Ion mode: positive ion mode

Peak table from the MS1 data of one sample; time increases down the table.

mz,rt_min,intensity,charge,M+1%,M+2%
646.645,16.90,2.5e1,-,-,-
672.653,16.90,2.3e1,-,-,-
536.522,16.90,2.2e1,-,-,-
215.122,16.90,1.9e1,-,-,-
548.519,16.90,1.7e1,-,-,-
508.479,16.90,1.5e1,-,-,-
355.290,16.90,1.4e1,-,-,-
105.958,16.90,9.1e0,-,-,-
607.595,16.90,2.3e1,-,-,-
654.624,16.90,1.8e1,-,-,-
585.508,16.90,1.6e1,-,-,-
597.484,16.90,1.2e1,-,-,-
732.743,16.90,9.0e0,-,-,-
530.459,16.90,8.1e0,-,-,-
652.673,16.91,2.2e1,-,-,-
621.614,16.91,2.0e1,-,-,-
559.495,16.91,1.3e1,-,-,-
331.209,16.91,9.6e0,-,-,-
538.540,16.92,2.4e1,-,-,-
644.614,16.92,2.4e1,-,-,-
540.549,16.92,2.3e1,-,-,-
498.505,16.92,9.1e0,-,-,-
112.014,16.92,7.1e0,-,-,-
173.079,16.92,7.1e0,-,-,-
610.630,16.93,3.0e1,-,-,-
630.595,16.93,2.9e1,-,-,-
544.477,16.93,1.3e1,-,-,-
533.466,16.93,1.0e1,-,-,-
147.938,16.93,8.1e0,-,-,-
552.536,16.94,3.0e1,-,-,-
528.557,16.94,8.1e0,-,-,-
359.237,16.95,1.3e1,-,-,-
602.549,16.96,2.5e1,-,-,-
646.630,16.96,2.2e1,-,-,-
111.018,16.96,2.0e1,-,-,-
660.642,16.96,1.9e1,-,-,-
565.547,16.96,1.7e1,-,-,-
149.023,16.96,1.5e1,-,-,-
597.611,16.96,1.1e1,-,-,-
146.986,16.96,3.3e1,-,-,-
580.570,16.96,3.2e1,-,-,-
714.680,16.96,1.1e1,-,-,-
690.686,16.97,1.7e1,-,-,-
522.501,16.97,1.7e1,-,-,-
558.487,16.98,1.2e1,-,-,-
592.569,16.99,3.1e1,-,-,-
374.310,16.99,2.6e1,-,-,-
698.649,16.99,2.2e1,-,-,-
294.188,16.99,1.5e1,-,-,-
575.415,16.99,8.7e0,-,-,-
590.555,17.00,2.7e1,-,-,-
249.178,17.00,2.1e1,-,-,-
628.555,17.00,1.5e1,-,-,-
103.954,17.00,1.4e1,-,-,-
569.471,17.00,1.0e1,-,-,-
438.394,17.00,7.1e0,-,-,-
638.653,17.01,1.9e1,-,-,-
635.631,17.01,1.6e1,-,-,-
352.326,17.01,9.1e0,-,-,-
568.585,17.03,3.5e1,-,-,-
565.558,17.03,2.5e1,-,-,-
644.602,17.03,1.8e1,-,-,-
571.481,17.03,1.5e1,-,-,-
217.108,17.04,2.6e1,-,-,-
583.482,17.04,7.1e0,-,-,-
562.538,17.05,2.8e1,-,-,-
607.600,17.05,2.6e1,-,-,-
579.574,17.05,2.6e1,-,-,-
656.599,17.05,1.9e1,-,-,-
561.514,17.05,1.6e1,-,-,-
734.775,17.05,1.0e1,-,-,-
758.740,17.05,8.1e0,-,-,-
215.127,17.06,2.2e1,-,-,-
355.291,17.06,1.7e1,-,-,-
655.594,17.06,1.2e1,-,-,-
449.360,17.06,4.1e0,-,-,-
582.598,17.06,3.7e1,-,-,-
146.981,17.06,3.5e1,-,-,-
678.674,17.06,3.4e1,-,-,-
601.550,17.06,2.2e1,-,-,-
680.695,17.06,2.0e1,-,-,-
693.595,17.06,1.1e1,-,-,-
530.452,17.06,8.8e0,-,-,-
618.602,17.07,3.6e1,-,-,-
399.310,17.07,3.1e1,-,-,-
603.562,17.07,2.5e1,-,-,-
654.619,17.07,2.4e1,-,-,-
525.525,17.07,1.3e1,-,-,-
648.642,17.08,3.4e1,-,-,-
524.514,17.08,2.7e1,-,-,-
526.538,17.08,2.5e1,-,-,-
700.669,17.08,2.3e1,-,-,-
647.627,17.08,2.1e1,-,-,-
638.651,17.09,3.4e1,-,-,-
567.557,17.09,3.1e1,-,-,-
443.331,17.09,2.9e1,-,-,-
542.573,17.09,1.3e1,-,-,-
112.017,17.09,7.1e0,-,-,-
664.662,17.10,2.9e1,-,-,-
605.579,17.10,2.7e1,-,-,-
672.638,17.10,2.5e1,-,-,-
503.435,17.10,1.3e1,-,-,-
124.089,17.10,1.2e1,-,-,-
564.552,17.11,3.5e1,-,-,-
596.616,17.11,3.2e1,-,-,-
602.564,17.11,3.0e1,-,-,-
747.529,17.11,2.8e1,-,-,-
614.560,17.11,2.5e1,-,-,-
129.991,17.11,2.2e1,-,-,-
111.021,17.11,1.8e1,-,-,-
105.958,17.11,1.2e1,-,-,-
728.699,17.11,1.0e1,-,-,-
551.527,17.12,2.1e1,-,-,-
570.475,17.12,1.8e1,-,-,-
694.694,17.12,1.6e1,-,-,-
636.645,17.12,3.5e1,-,-,-
706.694,17.12,2.4e1,-,-,-
619.456,17.12,2.0e1,-,-,-
565.548,17.12,2.0e1,-,-,-
331.211,17.12,1.7e1,-,-,-
671.593,17.12,1.4e1,-,-,-
559.505,17.12,1.4e1,-,-,-
650.657,17.13,3.6e1,-,-,-
649.639,17.13,3.2e1,-,-,-
443.344,17.13,3.0e1,-,-,-
676.666,17.13,2.8e1,-,-,-
680.494,17.13,2.4e1,-,-,-
631.591,17.13,2.3e1,-,-,-
560.516,17.13,2.3e1,-,-,-
742.509,17.13,2.1e1,-,-,-
523.504,17.13,1.9e1,-,-,-
534.496,17.13,1.8e1,-,-,-
550.541,17.14,3.5e1,-,-,-
595.594,17.14,3.0e1,-,-,-
681.711,17.14,1.5e1,-,-,-
682.639,17.14,1.4e1,-,-,-
462.848,17.14,5.1e0,-,-,-
556.569,17.15,1.8e1,-,-,-
657.608,17.15,1.6e1,-,-,-
611.524,17.15,1.1e1,-,-,-
147.936,17.15,1.1e1,-,-,-
652.667,17.16,2.8e1,-,-,-
526.527,17.16,2.6e1,-,-,-
601.544,17.16,2.2e1,-,-,-
684.202,17.17,3.0e1,-,-,-
441.299,17.17,2.9e1,-,-,-
635.624,17.17,2.8e1,-,-,-
355.289,17.17,2.4e1,-,-,-
517.424,17.17,1.1e1,-,-,-
698.207,17.17,2.7e1,1,70,-
555.565,17.17,1.3e1,-,-,-
662.646,17.18,3.6e1,-,-,-
182.190,17.18,3.5e1,-,-,-
579.569,17.18,3.5e1,-,-,-
540.544,17.18,2.9e1,-,-,-
588.542,17.18,2.7e1,-,-,-
573.516,17.18,2.6e1,-,-,-
686.641,17.18,2.3e1,-,-,-
549.515,17.18,2.3e1,-,-,-
103.960,17.18,2.3e1,-,-,-
522.498,17.18,2.0e1,-,-,-
406.324,17.18,2.0e1,-,-,-
687.654,17.18,1.3e1,-,-,-
567.576,17.19,3.0e1,-,-,-
576.555,17.19,2.8e1,-,-,-
215.128,17.19,2.4e1,-,-,-
629.562,17.19,2.2e1,-,-,-
666.685,17.19,2.1e1,-,-,-
643.569,17.19,1.8e1,-,-,-
598.640,17.19,1.3e1,-,-,-
664.666,17.20,3.4e1,-,-,-
730.697,17.20,2.5e1,-,-,-
575.406,17.20,2.0e1,-,-,-
673.653,17.20,1.2e1,-,-,-
504.445,17.20,1.0e1,-,-,-
420.321,17.20,9.1e0,-,-,-
630.602,17.21,3.5e1,-,-,-
611.633,17.21,2.4e1,-,-,-
158.965,17.21,2.3e1,-,-,-
670.637,17.21,1.4e1,-,-,-
514.533,17.21,1.1e1,-,-,-
621.604,17.22,2.9e1,-,-,-
655.599,17.22,1.5e1,-,-,-
105.954,17.22,8.2e0,-,-,-
672.646,17.23,2.8e1,-,-,-
577.542,17.23,2.8e1,-,-,-
158.968,17.23,2.7e1,-,-,-
696.652,17.23,2.2e1,-,-,-
507.462,17.23,1.3e1,-,-,-
149.019,17.23,1.0e1,-,-,-
591.563,17.23,3.1e1,-,-,-
535.505,17.23,1.7e1,-,-,-
359.249,17.23,1.0e1,-,-,-
790.593,17.23,7.1e0,-,-,-
524.508,17.24,3.0e1,-,-,-
553.543,17.24,2.6e1,-,-,-
631.584,17.24,2.5e1,-,-,-
647.628,17.24,2.3e1,-,-,-
537.500,17.24,1.6e1,-,-,-
442.321,17.24,8.6e0,-,-,-
